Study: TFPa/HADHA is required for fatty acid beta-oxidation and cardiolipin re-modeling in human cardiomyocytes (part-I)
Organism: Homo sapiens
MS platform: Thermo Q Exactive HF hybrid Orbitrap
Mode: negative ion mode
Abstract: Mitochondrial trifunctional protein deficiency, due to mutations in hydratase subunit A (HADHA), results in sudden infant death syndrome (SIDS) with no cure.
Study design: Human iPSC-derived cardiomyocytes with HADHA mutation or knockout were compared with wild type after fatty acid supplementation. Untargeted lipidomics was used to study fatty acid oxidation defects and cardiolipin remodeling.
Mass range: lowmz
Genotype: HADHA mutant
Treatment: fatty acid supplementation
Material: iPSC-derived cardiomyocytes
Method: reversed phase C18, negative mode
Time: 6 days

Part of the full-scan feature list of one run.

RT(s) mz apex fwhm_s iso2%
716 240.9784 1.3e5 9 -
716 141.0223 1.2e5 9 -
717 211.2280 1.9e5 4 -
717 212.9262 1.9e5 4 -
717 212.0966 1.5e5 7 -
718 368.2473 6.8e5 46 -
718 619.4621 3.5e5 9 -
718 820.6434 2.2e5 6 -
718 933.7276 1.8e5 9 -
718 121.0395 1.6e5 3 -
718 941.7857 1.4e5 4 -
718 508.3760 1.3e5 2 -
718 778.5956 1.2e5 15 -
719 101.9325 9.9e5 5 -
719 212.0147 4.8e5 3 -
719 831.6583 1.2e5 3 -
719 391.4335 1.3e5 12 -
719 212.1337 7.0e5 10 -
719 1002.8110 1.3e5 14 -
720 578.4178 1.5e5 9 -
720 934.7298 1.4e5 13 -
721 125.0420 1.5e5 6 -
721 305.0231 1.3e5 5 -
721 391.3186 1.8e5 2 -
721 216.9336 1.5e5 12 -
722 819.6403 3.2e5 16 -
722 891.6798 2.2e5 10 -
722 1073.8462 2.2e5 12 -
723 212.0864 8.8e5 50 -
723 821.6443 1.3e5 2 -
723 391.1490 1.2e5 6 -
723 211.2275 1.6e5 4 -
724 212.1001 1.2e5 3 -
724 577.4150 2.9e5 16 -
724 1013.8258 1.3e5 4 -
724 892.6817 1.3e5 3 -
724 341.1277 1.2e5 8 -
724 1075.8498 1.2e5 6 -
725 212.1289 6.3e5 4 -
725 212.0590 3.3e5 11 -
